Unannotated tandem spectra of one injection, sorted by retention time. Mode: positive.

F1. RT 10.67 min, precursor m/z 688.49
187.07 (299), 189.09 (326), 205.08 (604), 233.08 (765), 251.09 (999), 252.09 (268), 253.10 (360), 269.10 (494), 305.17 (288), 459.28 (254), 467.19 (271), 516.32 (244), 519.29 (491), 577.36 (237), 631.42 (587), 685.43 (374), 686.45 (700), 688.48 (793)

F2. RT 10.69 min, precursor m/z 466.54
111.08 (69), 111.12 (55), 124.22 (70), 158.97 (52), 184.90 (70), 226.95 (58), 241.27 (55), 242.29 (58), 256.27 (67), 270.31 (60), 330.91 (59), 345.21 (70), 360.22 (58), 424.14 (67), 464.24 (66), 466.53 (999), 466.69 (53), 466.81 (106)

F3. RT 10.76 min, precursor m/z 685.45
88.84 (311), 179.07 (324), 216.14 (337), 238.27 (364), 242.12 (318), 243.93 (351), 280.15 (509), 308.15 (417), 404.20 (516), 413.26 (423), 516.34 (522), 550.69 (404), 575.33 (357), 577.36 (827), 628.45 (999), 683.43 (410), 683.49 (476), 685.43 (615)

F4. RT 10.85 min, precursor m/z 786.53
158.97 (86), 217.09 (89), 226.95 (261), 233.08 (90), 261.07 (86), 279.08 (165), 297.09 (107), 300.16 (132), 301.16 (96), 346.16 (186), 430.91 (102), 515.89 (122), 614.37 (106), 672.43 (90), 726.49 (147), 727.50 (139), 729.52 (120), 786.51 (999)

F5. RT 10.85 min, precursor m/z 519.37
148.11 (86), 176.95 (65), 182.89 (67), 200.95 (91), 233.19 (89), 246.14 (65), 264.87 (64), 264.93 (61), 297.29 (62), 311.93 (61), 377.24 (61), 430.80 (76), 452.81 (86), 471.32 (105), 488.33 (64), 517.36 (121), 519.36 (999), 519.69 (70)

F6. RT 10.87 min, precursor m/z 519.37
223.28 (8), 227.95 (9), 295.11 (9), 328.41 (7), 388.85 (12), 407.24 (21), 408.25 (9), 409.24 (9), 418.33 (8), 435.45 (8), 454.91 (10), 455.29 (12), 501.49 (7), 516.38 (8), 517.36 (8), 517.47 (10), 519.16 (9), 519.36 (999)

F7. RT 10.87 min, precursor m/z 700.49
158.96 (238), 159.97 (140), 226.95 (999), 228.13 (155), 256.13 (112), 274.15 (129), 306.03 (100), 320.14 (179), 362.93 (245), 416.21 (107), 430.91 (438), 431.91 (103), 498.90 (124), 528.33 (124), 588.34 (188), 640.45 (196), 641.45 (212), 700.47 (904)

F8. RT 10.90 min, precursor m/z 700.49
158.97 (149), 226.95 (229), 246.15 (63), 256.13 (57), 261.11 (52), 274.14 (159), 284.13 (52), 302.14 (56), 320.15 (198), 362.93 (144), 416.20 (68), 430.91 (323), 498.91 (58), 528.33 (208), 588.35 (63), 640.45 (182), 641.45 (120), 700.47 (999)

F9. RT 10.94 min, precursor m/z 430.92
45.21 (44), 76.45 (46), 128.32 (42), 130.08 (37), 158.96 (203), 160.98 (41), 184.89 (89), 226.29 (45), 226.95 (999), 227.96 (118), 235.26 (38), 294.96 (47), 301.76 (49), 362.92 (41), 374.89 (35), 428.23 (37), 429.28 (58), 429.31 (43)

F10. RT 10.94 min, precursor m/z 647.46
99.72 (86), 122.38 (97), 226.95 (84), 242.92 (123), 288.92 (87), 306.89 (82), 362.93 (89), 405.19 (91), 423.19 (171), 424.20 (164), 445.87 (82), 534.56 (112), 535.33 (272), 536.33 (212), 537.99 (84), 587.99 (86), 614.36 (86), 647.45 (999)

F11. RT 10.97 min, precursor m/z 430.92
95.77 (67), 132.99 (74), 148.13 (79), 158.96 (216), 192.11 (64), 192.68 (72), 226.15 (74), 226.95 (999), 227.95 (152), 260.75 (60), 293.89 (67), 294.94 (131), 320.87 (188), 362.93 (90), 383.14 (63), 428.23 (61), 428.30 (95), 429.31 (71)

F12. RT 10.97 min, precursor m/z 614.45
242.94 (74), 276.15 (72), 319.01 (81), 373.11 (72), 375.09 (79), 390.19 (87), 392.19 (90), 502.31 (268), 503.31 (122), 504.31 (100), 505.34 (77), 550.36 (71), 580.12 (69), 611.43 (77), 611.90 (74), 611.95 (84), 612.30 (69), 614.44 (999)

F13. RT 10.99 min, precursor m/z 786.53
66.86 (167), 92.98 (156), 106.76 (182), 200.46 (150), 226.95 (701), 242.92 (141), 279.09 (191), 297.10 (508), 346.16 (208), 362.93 (156), 420.27 (141), 430.91 (303), 548.87 (150), 678.45 (144), 729.50 (170), 784.57 (271), 784.68 (150), 786.51 (999)

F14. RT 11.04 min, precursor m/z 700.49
109.61 (110), 158.96 (383), 226.95 (657), 227.96 (119), 320.15 (211), 362.93 (184), 430.91 (420), 459.31 (203), 480.26 (103), 498.90 (227), 566.89 (214), 567.90 (126), 591.39 (382), 592.39 (167), 640.45 (189), 669.46 (146), 698.49 (119), 700.48 (999)

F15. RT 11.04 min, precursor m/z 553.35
216.92 (58), 236.06 (70), 242.95 (60), 254.28 (59), 352.81 (58), 385.16 (59), 391.26 (53), 420.78 (58), 441.22 (91), 442.21 (67), 497.28 (999), 498.28 (384), 499.29 (82), 506.56 (55), 508.54 (55), 515.29 (72), 550.63 (124), 551.63 (61)

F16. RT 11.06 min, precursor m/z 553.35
270.27 (61), 311.29 (56), 313.22 (54), 352.89 (84), 362.93 (56), 393.22 (54), 441.21 (67), 459.24 (62), 464.54 (71), 497.21 (58), 497.28 (999), 498.28 (375), 499.28 (88), 536.56 (78), 550.46 (62), 550.61 (95), 553.34 (69), 553.38 (64)

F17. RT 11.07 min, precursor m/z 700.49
158.96 (193), 167.07 (104), 226.95 (999), 294.94 (180), 320.14 (160), 362.92 (323), 430.91 (718), 459.31 (177), 460.29 (231), 479.26 (213), 499.90 (106), 528.34 (165), 591.39 (435), 592.39 (263), 598.41 (126), 634.87 (174), 640.45 (245), 700.47 (640)

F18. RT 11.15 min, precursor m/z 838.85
74.92 (87), 160.41 (87), 226.95 (999), 227.97 (94), 362.93 (178), 430.91 (228), 498.90 (86), 499.89 (107), 543.87 (84), 566.89 (220), 595.75 (111), 634.88 (282), 702.86 (123), 703.52 (101), 704.51 (99), 770.86 (109), 775.76 (84), 838.56 (163)

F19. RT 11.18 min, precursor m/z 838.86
63.86 (83), 114.02 (83), 158.96 (105), 226.95 (999), 247.10 (118), 281.19 (107), 334.93 (83), 362.92 (216), 388.85 (92), 430.91 (340), 498.90 (198), 498.97 (94), 566.89 (153), 634.88 (126), 702.86 (436), 703.50 (100), 707.45 (85), 838.56 (111)

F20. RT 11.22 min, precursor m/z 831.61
158.96 (102), 216.92 (72), 226.95 (241), 294.94 (69), 379.92 (52), 430.92 (87), 556.86 (86), 566.89 (55), 607.34 (130), 626.84 (63), 663.41 (62), 698.48 (55), 719.46 (92), 720.47 (80), 828.55 (63), 828.70 (49), 829.68 (57), 831.60 (999)

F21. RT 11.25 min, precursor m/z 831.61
158.96 (105), 226.95 (169), 243.95 (51), 326.56 (63), 361.96 (53), 362.93 (78), 430.91 (69), 498.90 (70), 558.86 (97), 576.83 (52), 607.36 (64), 645.39 (71), 661.45 (61), 719.47 (96), 721.48 (55), 828.54 (78), 828.80 (93), 831.59 (999)

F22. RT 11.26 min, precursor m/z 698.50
158.96 (323), 200.97 (129), 226.95 (999), 235.13 (124), 253.08 (129), 329.15 (131), 352.90 (119), 362.93 (325), 430.91 (754), 439.26 (149), 498.90 (222), 566.89 (270), 591.39 (313), 604.24 (129), 624.55 (126), 634.87 (288), 664.94 (222), 698.48 (860)

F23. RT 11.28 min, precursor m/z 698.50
54.23 (77), 158.97 (158), 226.95 (508), 239.08 (72), 253.07 (138), 263.13 (84), 313.29 (72), 349.14 (78), 352.91 (78), 362.92 (168), 430.91 (329), 464.88 (78), 494.91 (78), 566.89 (176), 591.38 (281), 694.52 (72), 698.36 (92), 698.48 (999)

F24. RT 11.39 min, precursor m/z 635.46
144.64 (51), 158.96 (179), 226.95 (300), 227.96 (135), 229.72 (74), 353.23 (73), 362.93 (490), 363.93 (60), 411.20 (65), 430.92 (452), 431.92 (75), 482.52 (67), 498.91 (92), 521.30 (70), 523.33 (175), 609.40 (51), 633.44 (380), 635.45 (999)

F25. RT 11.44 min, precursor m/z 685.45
70.35 (27), 158.96 (28), 220.12 (27), 226.95 (86), 253.07 (28), 297.28 (25), 311.30 (23), 322.87 (23), 464.23 (29), 465.22 (24), 505.37 (25), 538.92 (29), 545.29 (26), 566.89 (26), 576.40 (27), 683.44 (41), 683.63 (27), 685.43 (999)

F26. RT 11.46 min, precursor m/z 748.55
158.96 (153), 182.08 (177), 206.06 (118), 211.06 (118), 216.92 (204), 226.95 (357), 228.09 (226), 243.94 (118), 442.28 (219), 494.56 (129), 576.38 (140), 666.53 (180), 685.43 (270), 688.51 (267), 689.52 (151), 744.55 (134), 746.84 (405), 748.53 (999)

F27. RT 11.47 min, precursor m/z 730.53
207.10 (70), 226.95 (79), 233.08 (30), 279.08 (102), 280.10 (31), 297.10 (75), 430.91 (40), 561.34 (58), 562.34 (47), 617.46 (38), 618.39 (52), 673.46 (116), 674.46 (42), 685.44 (912), 686.44 (999), 687.44 (379), 688.45 (61), 730.52 (126)

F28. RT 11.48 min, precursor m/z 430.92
50.76 (46), 116.39 (54), 117.07 (44), 124.61 (44), 158.96 (301), 202.49 (46), 226.95 (999), 226.99 (48), 227.95 (42), 228.95 (42), 252.71 (54), 294.94 (103), 319.18 (50), 334.81 (42), 362.92 (91), 428.37 (65), 429.13 (48), 429.32 (57)

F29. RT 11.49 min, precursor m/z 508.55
226.95 (29), 227.96 (35), 231.25 (32), 256.27 (78), 257.28 (40), 260.90 (36), 270.32 (38), 277.74 (32), 284.29 (111), 298.32 (33), 309.95 (30), 316.79 (31), 326.33 (30), 327.35 (31), 339.92 (28), 471.23 (34), 508.54 (999), 508.78 (30)

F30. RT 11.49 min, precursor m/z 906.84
158.97 (181), 226.95 (999), 241.18 (141), 243.97 (168), 249.16 (141), 258.13 (108), 294.94 (228), 362.92 (212), 430.92 (193), 499.91 (118), 500.93 (116), 532.86 (110), 566.89 (282), 634.88 (266), 702.87 (191), 770.85 (411), 903.59 (154), 904.60 (125)

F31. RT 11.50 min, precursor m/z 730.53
279.09 (25), 685.44 (808), 686.44 (999), 687.44 (367), 688.44 (103), 728.01 (24), 730.52 (41)

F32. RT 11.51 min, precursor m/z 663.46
216.92 (121), 226.95 (430), 290.30 (122), 362.92 (280), 383.14 (173), 384.15 (110), 388.85 (126), 430.91 (179), 439.21 (366), 440.21 (266), 495.26 (818), 496.27 (374), 498.91 (124), 524.83 (109), 551.33 (147), 607.39 (326), 608.40 (145), 663.46 (999)

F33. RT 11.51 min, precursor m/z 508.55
87.16 (34), 94.45 (31), 222.32 (29), 232.89 (26), 256.26 (130), 257.27 (55), 268.30 (30), 275.65 (29), 284.30 (89), 298.31 (35), 341.36 (28), 371.17 (38), 376.90 (27), 474.44 (27), 490.49 (30), 493.55 (26), 506.57 (43), 508.54 (999)

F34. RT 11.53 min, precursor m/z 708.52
379.92 (42), 438.29 (37), 439.21 (238), 440.21 (114), 495.27 (933), 496.27 (298), 497.27 (54), 551.33 (550), 552.33 (158), 553.34 (47), 607.39 (206), 608.40 (63), 663.46 (999), 664.46 (286), 665.46 (98), 704.52 (42), 706.47 (38), 708.51 (805)

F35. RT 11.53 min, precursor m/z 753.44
94.07 (46), 157.00 (44), 174.94 (43), 226.95 (73), 320.87 (45), 321.86 (42), 424.27 (49), 430.92 (42), 557.86 (49), 685.44 (999), 686.44 (265), 687.45 (130), 689.92 (45), 710.37 (59), 750.05 (45), 751.49 (68), 751.64 (49), 753.42 (125)

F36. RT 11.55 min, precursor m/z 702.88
158.96 (417), 226.95 (999), 362.93 (272), 430.91 (860), 431.91 (135), 439.20 (117), 479.26 (168), 495.27 (279), 498.90 (268), 551.33 (138), 564.86 (109), 566.88 (133), 591.39 (252), 663.44 (126), 685.44 (110), 698.99 (123), 699.49 (182), 700.48 (117)

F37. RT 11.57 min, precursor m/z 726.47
685.44 (999), 686.44 (455), 687.44 (112)

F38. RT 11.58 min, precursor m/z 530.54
158.96 (94), 216.92 (36), 226.95 (278), 252.88 (41), 256.95 (43), 260.86 (44), 267.62 (43), 294.93 (43), 362.92 (135), 420.81 (37), 495.35 (49), 517.35 (46), 521.33 (45), 526.14 (40), 528.56 (46), 530.18 (40), 530.53 (999), 530.71 (43)

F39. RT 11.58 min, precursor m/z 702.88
158.96 (525), 226.95 (966), 228.95 (102), 362.92 (313), 428.95 (115), 430.91 (999), 439.20 (138), 479.27 (146), 495.26 (144), 498.90 (131), 551.33 (134), 566.56 (119), 566.89 (175), 591.38 (167), 592.39 (161), 634.87 (123), 663.46 (148), 698.99 (231)

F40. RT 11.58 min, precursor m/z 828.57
149.06 (92), 162.12 (89), 226.95 (283), 249.11 (122), 288.17 (95), 328.15 (156), 346.15 (114), 556.87 (101), 658.42 (124), 712.47 (131), 713.49 (93), 716.44 (120), 719.47 (158), 768.53 (169), 769.53 (114), 770.54 (130), 825.56 (93), 828.56 (999)

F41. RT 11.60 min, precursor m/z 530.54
136.40 (19), 158.96 (41), 189.05 (19), 226.95 (172), 226.98 (21), 227.96 (19), 326.90 (18), 362.93 (31), 398.37 (18), 434.78 (20), 464.05 (24), 481.60 (21), 487.17 (20), 524.18 (20), 528.32 (19), 528.56 (26), 530.37 (28), 530.53 (999)

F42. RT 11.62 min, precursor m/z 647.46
139.07 (10), 151.08 (9), 211.06 (10), 213.08 (14), 226.95 (26), 349.13 (15), 362.93 (11), 405.19 (13), 423.20 (46), 424.20 (25), 425.21 (10), 479.26 (13), 535.33 (121), 536.33 (33), 537.34 (41), 538.34 (18), 591.39 (11), 647.45 (999)

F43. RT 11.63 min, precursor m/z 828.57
226.95 (254), 295.12 (174), 332.15 (147), 350.16 (165), 362.93 (135), 374.16 (194), 477.33 (132), 478.33 (124), 547.31 (124), 656.41 (172), 658.43 (194), 659.45 (159), 719.47 (151), 720.46 (153), 768.55 (248), 770.55 (182), 771.56 (165), 828.56 (999)

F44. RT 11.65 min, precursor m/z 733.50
158.96 (302), 186.11 (112), 187.65 (130), 215.11 (116), 226.95 (404), 233.08 (122), 266.13 (171), 362.93 (245), 391.28 (112), 430.91 (390), 477.32 (141), 494.58 (151), 561.34 (177), 566.90 (122), 673.46 (124), 730.52 (522), 731.52 (271), 733.48 (999)

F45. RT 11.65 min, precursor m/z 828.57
226.95 (484), 295.12 (178), 334.17 (218), 374.16 (159), 556.86 (171), 604.31 (154), 607.35 (225), 624.85 (192), 656.41 (157), 656.45 (195), 719.47 (306), 720.48 (235), 768.55 (169), 769.57 (164), 770.55 (311), 825.54 (152), 825.65 (230), 828.56 (999)

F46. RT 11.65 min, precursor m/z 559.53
158.97 (90), 216.92 (54), 226.95 (149), 306.95 (59), 309.33 (67), 319.15 (57), 330.84 (71), 352.90 (89), 419.66 (59), 422.99 (65), 471.12 (54), 489.45 (71), 515.76 (68), 556.49 (59), 557.45 (56), 557.49 (57), 559.39 (213), 559.52 (999)

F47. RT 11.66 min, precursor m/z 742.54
126.44 (125), 200.95 (177), 205.08 (184), 222.08 (114), 226.95 (270), 227.06 (136), 234.15 (112), 251.09 (506), 270.11 (114), 308.14 (180), 463.22 (188), 501.27 (120), 630.39 (425), 632.41 (175), 633.41 (191), 635.39 (160), 687.47 (125), 742.52 (999)

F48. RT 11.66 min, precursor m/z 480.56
73.84 (90), 92.85 (79), 167.01 (86), 192.00 (74), 226.95 (120), 238.50 (78), 242.28 (65), 254.28 (65), 284.91 (85), 371.16 (90), 411.00 (86), 412.19 (88), 472.08 (79), 477.49 (64), 478.27 (64), 478.38 (76), 478.53 (74), 480.55 (999)

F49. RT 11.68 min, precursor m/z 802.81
112.93 (104), 136.17 (94), 137.11 (92), 146.12 (249), 158.96 (167), 226.95 (999), 243.93 (98), 362.93 (222), 363.93 (165), 388.87 (104), 395.89 (98), 430.92 (290), 498.89 (310), 566.90 (128), 691.59 (110), 733.50 (116), 799.59 (116), 802.55 (161)

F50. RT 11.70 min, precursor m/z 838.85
158.96 (222), 164.32 (66), 226.95 (999), 227.95 (175), 228.96 (70), 296.13 (66), 362.92 (254), 371.01 (89), 430.92 (355), 498.90 (91), 547.42 (85), 566.89 (251), 634.88 (161), 702.87 (126), 770.85 (69), 834.58 (83), 835.56 (165), 836.56 (75)

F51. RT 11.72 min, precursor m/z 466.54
158.97 (60), 164.92 (66), 184.21 (68), 197.98 (60), 226.95 (126), 284.82 (79), 331.99 (74), 375.18 (63), 385.31 (61), 396.89 (58), 399.20 (63), 400.22 (64), 463.37 (115), 464.31 (66), 464.52 (113), 466.32 (66), 466.54 (999), 466.82 (63)

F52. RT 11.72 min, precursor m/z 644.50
132.99 (266), 169.31 (219), 211.06 (392), 280.16 (333), 362.92 (245), 363.18 (282), 391.28 (358), 423.20 (523), 424.87 (240), 456.19 (236), 532.57 (245), 535.33 (999), 536.32 (295), 537.33 (223), 605.44 (232), 640.42 (219), 641.46 (253), 644.48 (472)

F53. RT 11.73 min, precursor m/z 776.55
118.13 (205), 133.99 (162), 206.08 (159), 226.95 (572), 243.94 (187), 371.26 (159), 406.94 (191), 425.26 (162), 483.76 (244), 514.87 (187), 533.28 (184), 663.41 (392), 664.40 (300), 772.63 (194), 774.52 (177), 774.88 (166), 776.54 (999), 776.75 (212)

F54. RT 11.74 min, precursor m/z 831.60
158.96 (117), 226.95 (206), 242.92 (92), 277.11 (178), 289.16 (107), 334.16 (139), 430.92 (133), 598.41 (97), 662.41 (100), 718.46 (105), 719.48 (92), 770.56 (244), 772.56 (108), 773.59 (92), 775.54 (95), 828.56 (130), 829.58 (118), 831.59 (999)

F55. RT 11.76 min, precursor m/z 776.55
120.09 (149), 158.97 (358), 175.96 (156), 226.95 (816), 241.17 (153), 430.92 (156), 494.56 (215), 551.29 (159), 552.28 (174), 553.31 (171), 583.90 (171), 613.36 (174), 645.40 (252), 663.41 (305), 664.41 (274), 773.44 (202), 774.52 (230), 776.53 (999)

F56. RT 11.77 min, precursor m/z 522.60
153.93 (118), 184.89 (181), 216.93 (98), 226.95 (89), 240.27 (100), 242.98 (87), 259.11 (113), 268.98 (104), 270.29 (102), 270.31 (96), 308.28 (98), 389.85 (91), 485.29 (146), 519.48 (91), 519.57 (89), 520.51 (111), 520.58 (200), 522.60 (999)

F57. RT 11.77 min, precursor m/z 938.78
158.96 (150), 203.21 (88), 215.15 (101), 226.79 (92), 226.95 (999), 314.15 (101), 323.04 (88), 324.89 (88), 362.92 (139), 420.87 (88), 430.92 (119), 566.91 (113), 587.54 (92), 634.87 (127), 733.68 (100), 772.83 (109), 936.91 (90), 938.84 (90)

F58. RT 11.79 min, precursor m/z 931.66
214.23 (54), 226.95 (119), 259.10 (65), 277.11 (81), 287.09 (60), 305.10 (67), 323.11 (123), 324.11 (85), 372.19 (71), 430.92 (74), 756.46 (68), 871.63 (95), 872.63 (58), 928.61 (420), 928.68 (194), 929.62 (317), 929.68 (194), 931.65 (999)

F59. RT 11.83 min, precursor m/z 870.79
49.98 (94), 146.12 (111), 158.96 (141), 191.00 (122), 226.95 (999), 282.32 (105), 294.94 (96), 362.92 (276), 379.91 (96), 430.91 (475), 431.92 (118), 447.93 (90), 553.12 (101), 566.88 (357), 634.87 (105), 666.83 (111), 702.88 (156), 867.56 (139)

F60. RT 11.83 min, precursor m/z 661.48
179.07 (25), 180.07 (20), 197.08 (25), 207.07 (18), 225.08 (45), 226.08 (23), 325.09 (26), 377.19 (47), 430.92 (20), 437.21 (45), 439.22 (18), 489.32 (19), 549.34 (159), 550.35 (49), 601.44 (22), 659.56 (16), 661.46 (999), 661.64 (16)

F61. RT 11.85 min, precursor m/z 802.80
95.49 (97), 124.37 (105), 158.96 (251), 176.54 (93), 200.96 (89), 201.29 (111), 226.95 (999), 327.23 (99), 362.85 (93), 362.93 (154), 430.92 (156), 431.91 (103), 498.90 (148), 566.89 (131), 634.87 (93), 668.94 (107), 770.85 (138), 799.66 (101)

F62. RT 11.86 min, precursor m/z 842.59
158.96 (200), 226.95 (402), 254.16 (215), 282.15 (250), 316.22 (112), 318.16 (227), 328.15 (156), 346.16 (300), 430.92 (250), 498.90 (138), 558.31 (142), 566.89 (240), 634.93 (110), 670.42 (165), 702.87 (109), 730.45 (151), 782.56 (367), 842.57 (999)

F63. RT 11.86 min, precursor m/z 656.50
161.06 (186), 179.07 (199), 189.05 (148), 207.06 (184), 225.07 (522), 226.95 (244), 377.19 (150), 432.23 (374), 437.22 (546), 467.32 (197), 489.32 (289), 544.36 (327), 546.38 (206), 547.38 (215), 549.34 (531), 601.44 (331), 653.50 (184), 656.48 (999)

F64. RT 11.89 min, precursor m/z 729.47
158.96 (90), 208.06 (67), 225.07 (128), 226.95 (114), 282.95 (49), 293.20 (50), 549.35 (64), 601.45 (52), 658.49 (56), 659.51 (57), 661.46 (513), 662.47 (148), 663.47 (111), 685.44 (999), 686.44 (829), 686.84 (54), 687.44 (316), 727.51 (105)

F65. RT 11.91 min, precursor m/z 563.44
79.84 (107), 140.20 (102), 158.97 (316), 173.09 (109), 226.95 (312), 254.28 (159), 294.94 (131), 358.15 (97), 362.93 (657), 430.80 (107), 430.91 (322), 449.31 (103), 498.90 (169), 520.61 (135), 560.38 (90), 560.51 (239), 561.41 (131), 563.43 (999)

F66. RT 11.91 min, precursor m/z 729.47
158.96 (93), 225.08 (195), 226.95 (124), 282.98 (73), 294.94 (78), 320.86 (73), 430.91 (142), 489.34 (132), 601.44 (167), 605.44 (72), 660.50 (101), 661.46 (704), 662.47 (420), 663.47 (103), 685.43 (999), 686.44 (708), 687.44 (294), 727.50 (124)

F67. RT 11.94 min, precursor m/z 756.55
158.96 (92), 225.67 (76), 226.96 (96), 230.16 (74), 274.15 (77), 292.15 (115), 320.15 (215), 362.93 (81), 430.90 (75), 472.27 (152), 584.39 (110), 585.38 (67), 644.42 (276), 645.41 (125), 696.51 (270), 712.39 (95), 756.53 (999), 756.65 (67)

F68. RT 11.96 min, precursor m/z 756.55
201.13 (47), 228.14 (64), 246.15 (91), 274.14 (74), 292.15 (55), 302.14 (62), 317.17 (94), 320.15 (277), 321.15 (147), 472.27 (69), 584.39 (179), 644.41 (176), 645.42 (50), 696.52 (107), 697.51 (63), 711.37 (54), 712.39 (69), 756.54 (999)

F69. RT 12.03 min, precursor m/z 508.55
72.71 (54), 226.95 (51), 242.28 (53), 256.25 (50), 256.28 (56), 256.96 (57), 257.26 (46), 272.80 (46), 284.30 (71), 284.33 (59), 285.30 (46), 380.42 (49), 464.52 (60), 465.52 (54), 479.95 (48), 492.56 (48), 506.57 (58), 508.55 (999)

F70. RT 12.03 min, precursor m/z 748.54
226.95 (265), 233.08 (137), 251.09 (139), 252.09 (155), 269.10 (171), 521.32 (213), 554.41 (141), 666.53 (149), 687.48 (151), 688.51 (159), 709.38 (999), 710.39 (396), 711.38 (448), 712.39 (290), 745.56 (408), 746.57 (175), 746.85 (221), 748.53 (539)

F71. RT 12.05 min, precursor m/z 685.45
171.06 (24), 225.08 (24), 226.33 (24), 242.94 (29), 295.88 (25), 325.17 (32), 356.07 (25), 362.92 (25), 378.14 (28), 379.92 (29), 459.30 (24), 498.91 (25), 516.37 (32), 648.58 (27), 670.73 (34), 683.57 (24), 685.44 (999), 685.62 (26)

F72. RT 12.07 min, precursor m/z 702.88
62.26 (62), 102.49 (52), 120.77 (57), 158.96 (327), 226.95 (999), 227.26 (58), 227.96 (87), 344.71 (62), 362.92 (244), 363.93 (88), 429.93 (71), 430.91 (603), 466.54 (79), 498.90 (314), 566.88 (90), 573.85 (60), 634.87 (68), 660.56 (54)

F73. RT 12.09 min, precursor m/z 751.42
226.95 (396), 251.09 (249), 320.15 (145), 532.29 (184), 584.39 (262), 644.41 (141), 651.45 (141), 685.43 (160), 690.51 (158), 693.34 (162), 709.37 (999), 710.38 (707), 711.37 (443), 712.38 (292), 747.50 (231), 747.85 (173), 748.85 (177), 749.51 (242)

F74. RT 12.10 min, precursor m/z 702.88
152.10 (83), 158.97 (488), 186.71 (77), 204.40 (65), 226.87 (65), 226.95 (999), 227.96 (89), 294.94 (72), 299.20 (70), 362.93 (259), 430.91 (698), 431.92 (142), 498.89 (256), 499.91 (80), 566.89 (189), 618.16 (70), 634.88 (128), 672.46 (68)

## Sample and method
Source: Cyanobacteria
MS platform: maXis
Preparation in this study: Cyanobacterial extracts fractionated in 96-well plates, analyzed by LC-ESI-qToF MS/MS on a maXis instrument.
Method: LC-ESI-qToF MS/MS, maXis
Study: Cyanobacteria
MassIVE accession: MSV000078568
